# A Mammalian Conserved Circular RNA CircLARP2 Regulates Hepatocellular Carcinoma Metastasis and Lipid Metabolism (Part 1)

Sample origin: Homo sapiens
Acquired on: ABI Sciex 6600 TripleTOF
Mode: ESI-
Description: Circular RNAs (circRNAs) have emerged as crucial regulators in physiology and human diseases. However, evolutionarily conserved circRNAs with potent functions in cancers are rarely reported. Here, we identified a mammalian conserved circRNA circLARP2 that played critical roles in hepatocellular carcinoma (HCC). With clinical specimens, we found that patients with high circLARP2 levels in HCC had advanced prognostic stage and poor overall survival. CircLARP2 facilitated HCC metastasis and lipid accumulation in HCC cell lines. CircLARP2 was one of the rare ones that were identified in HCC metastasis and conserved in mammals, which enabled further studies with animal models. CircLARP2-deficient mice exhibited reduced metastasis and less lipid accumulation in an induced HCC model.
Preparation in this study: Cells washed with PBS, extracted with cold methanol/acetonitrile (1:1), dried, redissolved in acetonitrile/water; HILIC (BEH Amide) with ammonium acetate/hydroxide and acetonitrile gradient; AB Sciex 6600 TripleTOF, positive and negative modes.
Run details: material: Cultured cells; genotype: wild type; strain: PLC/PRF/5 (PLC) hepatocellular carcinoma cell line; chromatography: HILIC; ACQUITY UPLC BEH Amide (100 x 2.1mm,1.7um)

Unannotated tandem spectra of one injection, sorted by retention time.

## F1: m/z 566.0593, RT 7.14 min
61.988;14
78.956;7
113.032;7
199.020;14
225.038;7
230.983;7
243.027;14
243.035;7
318.022;100
551.216;21

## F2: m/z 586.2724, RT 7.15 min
78.957;16
100.045;16
119.033;16
153.106;16
182.091;16
302.991;31
318.017;46
321.192;62
568.300;31
586.280;100

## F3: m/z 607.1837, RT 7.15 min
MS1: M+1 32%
61.990;100
251.065;11
321.182;11
341.093;23
368.147;11
382.918;11
488.189;11
586.236;11
586.270;34
607.183;34

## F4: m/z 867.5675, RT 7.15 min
61.989;7
243.029;7
529.076;7
607.180;7
607.280;7
607.311;7
703.934;7
808.043;7
867.568;100

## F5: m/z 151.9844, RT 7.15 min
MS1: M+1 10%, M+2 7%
45.996;100

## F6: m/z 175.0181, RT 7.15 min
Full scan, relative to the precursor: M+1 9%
59.013;100
59.020;50
68.989;50
78.960;50
88.038;100

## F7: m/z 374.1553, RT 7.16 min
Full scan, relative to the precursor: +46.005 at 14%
64.953;11
143.052;22
167.041;11
181.005;11
197.132;45
222.128;11
230.987;22
241.120;100

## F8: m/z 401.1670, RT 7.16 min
78.961;100
111.020;33
115.005;67
128.035;33
171.078;67
179.057;67
228.101;67
241.118;67
313.149;67
357.147;67

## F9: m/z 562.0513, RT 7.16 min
131.043;7
161.059;11
196.072;11
241.046;11
258.069;14
296.036;11
318.022;100
328.124;11
358.130;46
478.179;18

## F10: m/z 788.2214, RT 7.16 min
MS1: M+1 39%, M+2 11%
78.953;2
209.092;2
243.027;100
243.095;2
244.130;2
296.041;2
318.009;4
318.037;4
478.179;7
788.215;7

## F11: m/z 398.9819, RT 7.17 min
78.958;42
133.016;8
152.990;8
171.008;100
214.050;8
227.034;8
243.031;23
269.034;8
284.977;8
362.965;23

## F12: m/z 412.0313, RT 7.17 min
71.015;33
78.960;67
96.964;33
122.984;33
128.035;33
154.060;33
171.005;100
228.088;33
243.025;67
300.999;67

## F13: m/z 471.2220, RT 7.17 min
154.059;100
226.078;33
226.155;33
234.053;67
243.022;33
245.026;33
251.072;67
294.187;33
427.211;67
427.228;100

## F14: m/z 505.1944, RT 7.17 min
128.034;50
145.064;50
146.045;100
146.055;50
154.060;50
243.031;100
251.079;50
251.090;50
272.087;50
304.054;50

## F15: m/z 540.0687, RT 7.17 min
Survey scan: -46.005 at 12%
78.957;21
120.009;26
151.983;10
175.019;100
177.038;16
243.025;74
272.959;10
296.039;82
296.080;10
346.052;10

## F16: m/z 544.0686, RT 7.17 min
157.055;20
175.011;60
175.026;20
177.036;40
185.058;40
243.029;100
296.029;80
318.004;40
318.019;40
544.065;40

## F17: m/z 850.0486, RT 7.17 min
243.016;20
344.976;20
509.041;40
544.229;20
584.014;20
685.981;80
850.044;100

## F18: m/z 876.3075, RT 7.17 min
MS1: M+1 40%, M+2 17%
220.078;1
290.078;3
558.080;1
584.034;1
685.959;1
712.041;1
817.035;1
858.298;1
873.547;1
876.307;100

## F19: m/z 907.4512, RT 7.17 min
243.027;16
663.078;33
775.255;16
847.988;16
876.261;49
876.294;100
876.323;81
876.369;16
877.293;33
877.326;33

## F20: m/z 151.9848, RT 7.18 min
78.962;100

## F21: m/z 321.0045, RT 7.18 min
59.013;9
78.960;100
83.012;2
88.039;2
89.024;2
96.956;2
96.968;2
101.025;5
284.975;7
284.996;7

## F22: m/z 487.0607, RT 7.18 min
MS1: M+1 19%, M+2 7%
78.956;21
96.008;7
153.064;9
167.040;7
167.051;7
179.051;18
184.080;24
202.083;7
243.027;100
267.108;28

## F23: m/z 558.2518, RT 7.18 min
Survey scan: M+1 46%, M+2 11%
78.957;3
128.037;3
146.042;4
158.927;3
201.095;12
243.020;11
346.044;32
411.207;4
429.205;35
558.249;100

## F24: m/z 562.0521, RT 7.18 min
128.040;6
132.034;6
199.025;6
296.034;6
299.086;6
318.012;100
346.052;12
429.199;12
544.206;6
558.246;29

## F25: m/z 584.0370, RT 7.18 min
78.956;24
199.019;32
230.987;8
243.018;86
300.969;16
318.017;100
319.020;16
419.961;61
540.207;16
558.252;16

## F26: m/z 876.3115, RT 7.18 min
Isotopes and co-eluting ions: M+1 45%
199.015;1
230.970;1
243.031;2
243.042;1
290.088;2
318.017;2
466.152;2
873.551;2
873.580;2
876.306;100

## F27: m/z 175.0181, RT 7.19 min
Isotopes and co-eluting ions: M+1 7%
59.014;100
78.956;100

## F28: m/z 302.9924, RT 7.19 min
74.023;12
78.961;100
139.060;12
141.066;25
141.072;12
151.053;12
186.124;12

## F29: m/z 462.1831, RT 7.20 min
59.012;19
96.012;100
113.035;28
131.048;46
144.077;19
179.044;46
196.072;19
213.104;37
299.083;37
328.124;37

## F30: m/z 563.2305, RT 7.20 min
185.058;12
202.071;12
299.095;24
316.113;18
319.010;18
324.130;18
399.161;71
443.186;44
519.201;50
563.227;100

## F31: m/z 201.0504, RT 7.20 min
113.041;100

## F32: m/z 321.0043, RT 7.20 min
59.018;7
62.964;3
78.957;100
100.045;7
100.054;3
113.034;7
113.070;3
125.034;5
284.979;7
302.991;5

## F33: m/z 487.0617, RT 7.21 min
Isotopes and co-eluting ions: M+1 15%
78.958;21
243.027;100
244.029;3

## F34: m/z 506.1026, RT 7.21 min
86.023;12
123.052;12
128.037;24
143.052;12
171.072;12
201.040;35
215.069;12
224.065;47
243.027;100
256.041;24

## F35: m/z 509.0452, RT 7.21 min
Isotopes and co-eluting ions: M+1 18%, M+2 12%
78.962;14
128.033;4
214.077;4
243.029;100
254.076;4
318.012;4
326.959;14
344.968;14
344.999;4
506.093;7

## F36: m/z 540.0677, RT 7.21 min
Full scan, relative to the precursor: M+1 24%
78.961;13
120.012;23
151.988;10
175.022;52
177.032;13
243.024;67
272.957;10
296.031;100
328.045;10
346.047;10

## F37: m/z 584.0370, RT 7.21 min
78.957;10
120.013;10
175.013;15
230.987;15
243.031;100
272.952;10
296.029;20
318.012;69
419.963;25
540.207;25

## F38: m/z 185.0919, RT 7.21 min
82.032;50
113.076;100

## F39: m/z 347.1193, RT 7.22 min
74.021;10
78.962;100
110.073;31
132.034;21
136.052;21
137.034;21
154.057;68
156.937;21
174.974;21
265.006;42

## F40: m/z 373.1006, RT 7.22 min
41.997;50
59.013;50
111.010;50
114.999;50
125.045;50
128.040;50
145.104;100
166.094;50
171.004;50
241.064;50

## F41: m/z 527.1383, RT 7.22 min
78.960;80
128.032;20
154.058;40
243.027;100
244.033;40
247.085;20
265.093;40
283.104;60
339.080;20
507.127;40

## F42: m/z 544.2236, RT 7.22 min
128.032;100
175.009;50
177.028;50
187.072;50
203.067;100
243.013;50
243.027;100
318.012;100
526.200;100
527.232;100

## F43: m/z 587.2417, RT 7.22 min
243.073;17
247.092;17
302.981;17
302.998;17
454.189;52
554.239;35
572.239;35
572.263;35
572.296;35
587.234;100

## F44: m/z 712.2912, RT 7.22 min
343.097;4
441.120;4
461.187;7
469.069;4
473.180;4
491.186;11
587.250;7
625.247;7
682.283;7
712.288;100

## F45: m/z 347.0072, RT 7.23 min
78.960;100
96.963;8
118.946;8
127.051;8
131.040;8
132.028;8
170.058;8
171.014;8
265.011;24
328.988;24

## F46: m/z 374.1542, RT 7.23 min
78.956;33
96.963;33
113.035;67
128.037;67
130.091;67
146.042;100
180.104;67
209.094;67
251.144;67
339.116;67

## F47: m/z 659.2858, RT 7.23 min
318.007;40
350.184;40
399.240;60
400.220;80
448.006;40
515.219;40
515.245;60
540.038;40
615.254;40
659.296;100

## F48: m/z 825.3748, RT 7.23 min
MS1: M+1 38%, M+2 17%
134.046;14
581.216;14
682.119;29
682.262;14
682.317;14
745.265;14
763.348;14
781.331;100
782.333;14

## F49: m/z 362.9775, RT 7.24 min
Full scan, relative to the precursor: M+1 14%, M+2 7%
78.961;100
96.010;15
96.959;59
104.039;15
113.035;30
167.048;30
179.040;44
179.050;30
196.072;30
243.022;44

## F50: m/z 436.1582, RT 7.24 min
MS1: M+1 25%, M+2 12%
74.026;67
78.958;67
97.043;100
123.057;67
132.026;67
143.045;67
156.083;67
157.064;67
182.091;67
210.087;67

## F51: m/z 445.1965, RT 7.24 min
78.958;100
96.005;20
96.964;40
101.020;20
115.004;20
128.032;40
179.048;40
243.027;40
311.173;40
445.196;40

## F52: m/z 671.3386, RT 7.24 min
298.134;50
329.189;50
379.089;50
443.659;50
445.078;50
623.310;100
641.294;50
671.347;100

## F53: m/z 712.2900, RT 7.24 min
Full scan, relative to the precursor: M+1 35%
96.959;10
243.018;10
346.055;10
445.087;10
461.175;10
491.171;10
491.196;31
625.259;10
682.310;21
712.284;100

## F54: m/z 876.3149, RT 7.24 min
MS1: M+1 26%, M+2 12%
290.085;5
408.008;5
461.048;5
540.047;11
548.100;5
632.206;11
641.903;5
808.059;22
808.111;100
809.114;16

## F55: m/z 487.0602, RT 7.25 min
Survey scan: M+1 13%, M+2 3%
78.958;21
243.027;100

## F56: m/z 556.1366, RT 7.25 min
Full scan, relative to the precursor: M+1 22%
226.085;100
260.068;55
272.957;45
328.045;59
346.123;33
378.094;37
380.116;48
408.007;39
426.012;34
540.054;98

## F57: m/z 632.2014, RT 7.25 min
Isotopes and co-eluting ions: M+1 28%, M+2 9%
87.011;4
272.959;4
282.038;11
290.085;26
323.030;4
362.004;7
384.980;25
402.985;8
606.079;100
607.073;7

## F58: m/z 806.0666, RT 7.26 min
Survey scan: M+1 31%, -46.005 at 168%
290.085;14
361.993;14
362.009;9
384.991;14
402.991;9
447.999;18
540.060;30
606.073;100
632.213;51
806.067;93

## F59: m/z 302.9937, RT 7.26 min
78.962;100
131.087;17
243.007;8

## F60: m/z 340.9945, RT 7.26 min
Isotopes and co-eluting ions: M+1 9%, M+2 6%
79.959;2
96.960;100
